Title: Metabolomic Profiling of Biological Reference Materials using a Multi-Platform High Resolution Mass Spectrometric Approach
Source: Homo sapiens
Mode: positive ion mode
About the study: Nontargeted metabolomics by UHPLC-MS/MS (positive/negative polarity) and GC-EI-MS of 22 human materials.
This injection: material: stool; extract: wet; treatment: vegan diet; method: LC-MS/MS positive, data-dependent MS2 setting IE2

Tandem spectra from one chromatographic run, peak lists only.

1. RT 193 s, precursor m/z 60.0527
mz <- c(60.0446, 60.0527, 60.0810, 59.9612)
intensity <- c(999, 964, 672, 11)

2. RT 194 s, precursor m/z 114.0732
mz <- c(72.9371, 90.9476, 91.0572, 108.9581, 68.0495, 73.0467, 72.0807)
intensity <- c(999, 661, 195, 174, 81, 53, 42)

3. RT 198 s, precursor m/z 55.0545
mz <- c(55.0545, 53.0389, 53.0025)
intensity <- c(999, 397, 161)

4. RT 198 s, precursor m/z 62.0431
mz <- c(62.0432, 59.5213)
intensity <- c(999, 62)

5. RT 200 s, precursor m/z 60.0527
mz <- c(60.0527, 54.0056)
intensity <- c(999, 10)

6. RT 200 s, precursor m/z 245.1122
mz <- c(245.1160, 199.1073, 227.1021, 167.0815, 116.0704, 209.0919, 191.0815, 153.1019, 70.0652, 101.0598, 84.0445, 144.0657, 181.0965, 149.0708, 217.0641)
intensity <- c(999, 772, 418, 179, 177, 113, 101, 81, 66, 60, 48, 44, 40, 38, 34)

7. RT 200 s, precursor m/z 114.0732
mz <- c(72.9370, 90.9476, 91.0573, 108.9581, 73.0467, 68.0495)
intensity <- c(999, 630, 191, 180, 52, 41)

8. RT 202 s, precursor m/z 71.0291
mz <- c(59.5213, 71.0291, 68.5264, 58.9980, 53.0025, 60.0220, 56.9651, 55.9346, 60.8947, 69.0269, 52.7007, 54.0340, 59.3843)
intensity <- c(999, 603, 534, 125, 92, 81, 69, 66, 57, 55, 54, 45, 45)

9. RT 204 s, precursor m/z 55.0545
mz <- c(55.0545, 53.0389, 53.0025, 51.0233)
intensity <- c(999, 352, 144, 20)

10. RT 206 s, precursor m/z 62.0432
mz <- c(62.0432, 59.5214)
intensity <- c(999, 104)

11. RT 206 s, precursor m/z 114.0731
mz <- c(72.9371, 90.9476, 91.0572, 108.9581, 73.0467, 72.0808)
intensity <- c(999, 657, 195, 165, 47, 46)

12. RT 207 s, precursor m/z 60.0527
mz <- c(60.0527, 54.0057)
intensity <- c(999, 10)

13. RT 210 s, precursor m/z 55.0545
mz <- c(55.0545, 53.0389, 53.0025, 51.0233)
intensity <- c(999, 346, 144, 16)

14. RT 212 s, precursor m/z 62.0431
mz <- c(62.0431, 59.5213, 58.3737, 52.6544, 60.4350, 54.6224)
intensity <- c(999, 58, 36, 36, 35, 32)

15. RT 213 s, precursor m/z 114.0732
mz <- c(72.9370, 90.9475, 91.0572, 108.9581, 73.0467, 72.0807)
intensity <- c(999, 677, 234, 194, 47, 45)

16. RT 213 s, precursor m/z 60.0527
mz <- c(60.0527, 60.0446, 60.0809)
intensity <- c(999, 803, 605)

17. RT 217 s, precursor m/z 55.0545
mz <- c(55.0545, 53.0389, 53.0025, 51.0233)
intensity <- c(999, 372, 165, 22)

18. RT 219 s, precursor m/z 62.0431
mz <- c(62.0432, 59.5214, 57.4576)
intensity <- c(999, 81, 46)

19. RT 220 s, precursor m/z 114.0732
mz <- c(72.9371, 90.9476, 91.0573, 108.9582, 73.0468, 72.0808)
intensity <- c(999, 654, 237, 166, 50, 43)

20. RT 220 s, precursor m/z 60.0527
mz <- c(60.0527, 60.0446, 60.0810, 59.9612)
intensity <- c(999, 710, 502, 10)

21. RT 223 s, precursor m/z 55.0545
mz <- c(55.0545, 53.0389, 53.0026, 51.0233)
intensity <- c(999, 346, 170, 20)

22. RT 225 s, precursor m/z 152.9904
mz <- c(110.0347, 128.0452, 136.0140)
intensity <- c(999, 239, 78)

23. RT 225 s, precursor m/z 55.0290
mz <- c(53.0389, 53.0025, 51.0232)
intensity <- c(999, 504, 54)

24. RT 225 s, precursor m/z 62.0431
mz <- c(62.0432, 59.5213, 58.9152)
intensity <- c(999, 134, 41)

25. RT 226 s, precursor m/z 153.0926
mz <- c(110.0348, 128.0453, 136.0139)
intensity <- c(999, 236, 78)

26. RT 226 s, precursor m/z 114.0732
mz <- c(72.9371, 90.9476, 91.0572, 108.9581, 73.0467)
intensity <- c(999, 633, 213, 168, 59)

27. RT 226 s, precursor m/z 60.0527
mz <- c(60.0527, 54.0059)
intensity <- c(999, 10)

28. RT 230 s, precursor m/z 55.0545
mz <- c(55.0545, 53.0389, 53.0025, 51.0232)
intensity <- c(999, 372, 156, 18)

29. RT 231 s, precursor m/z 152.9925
mz <- c(110.0347, 128.0452, 136.0139)
intensity <- c(999, 232, 74)

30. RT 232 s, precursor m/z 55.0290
mz <- c(53.0389, 53.0025, 51.0233)
intensity <- c(999, 415, 45)

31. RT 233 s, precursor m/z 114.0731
mz <- c(72.9371, 90.9476, 91.0572, 108.9581, 73.0467, 68.0495, 72.0808)
intensity <- c(999, 660, 237, 177, 61, 52, 48)

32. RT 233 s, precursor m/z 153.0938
mz <- c(110.0347, 128.0452, 136.0139)
intensity <- c(999, 249, 76)

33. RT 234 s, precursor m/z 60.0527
mz <- c(60.0527, 54.0058)
intensity <- c(999, 10)

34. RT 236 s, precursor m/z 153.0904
mz <- c(110.0347, 128.0452, 136.0140)
intensity <- c(999, 250, 73)

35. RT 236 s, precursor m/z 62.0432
mz <- c(62.0432, 62.0461, 59.5211, 50.6822, 51.0533)
intensity <- c(999, 129, 57, 41, 38)

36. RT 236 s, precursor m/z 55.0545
mz <- c(55.0545, 53.0389, 53.0025, 51.0232)
intensity <- c(999, 353, 136, 21)

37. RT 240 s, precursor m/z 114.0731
mz <- c(72.9370, 90.9476, 91.0573, 108.9581, 73.0467, 72.0808, 68.0495)
intensity <- c(999, 653, 211, 185, 48, 44, 42)

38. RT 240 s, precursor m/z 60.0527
mz <- c(60.0527, 60.0446, 60.0810)
intensity <- c(999, 703, 519)

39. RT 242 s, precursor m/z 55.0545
mz <- c(55.0545, 53.0389, 53.0025, 51.0232)
intensity <- c(999, 350, 144, 14)

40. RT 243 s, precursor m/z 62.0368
mz <- c(62.0432, 62.0368, 62.0320)
intensity <- c(999, 686, 350)

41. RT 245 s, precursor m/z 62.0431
mz <- c(62.0432, 59.5214, 52.0257, 56.5618)
intensity <- c(999, 49, 43, 43)

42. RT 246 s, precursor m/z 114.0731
mz <- c(72.9370, 90.9475, 91.0572, 108.9582, 73.0468, 72.0808)
intensity <- c(999, 685, 224, 162, 55, 43)

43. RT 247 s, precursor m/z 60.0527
mz <- c(60.0527, 54.0058)
intensity <- c(999, 13)

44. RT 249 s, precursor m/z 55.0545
mz <- c(55.0545, 53.0389, 53.0025, 51.0232)
intensity <- c(999, 312, 160, 21)

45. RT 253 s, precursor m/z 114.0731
mz <- c(72.9370, 90.9475, 91.0572, 108.9581, 73.0467, 72.0807)
intensity <- c(999, 653, 241, 170, 58, 47)

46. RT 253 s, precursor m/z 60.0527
mz <- c(60.0527, 60.0446, 60.0809)
intensity <- c(999, 601, 554)

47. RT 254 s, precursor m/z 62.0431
mz <- c(62.0432, 59.5214, 51.5755)
intensity <- c(999, 52, 35)

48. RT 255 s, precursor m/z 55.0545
mz <- c(55.0545, 53.0389, 53.0025, 51.0234)
intensity <- c(999, 366, 148, 16)

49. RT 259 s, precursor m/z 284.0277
mz <- c(238.1185, 266.0619)
intensity <- c(999, 931)

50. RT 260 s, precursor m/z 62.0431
mz <- c(62.0432, 59.5212)
intensity <- c(999, 63)

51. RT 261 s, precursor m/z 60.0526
mz <- c(60.0527, 54.0057)
intensity <- c(999, 10)
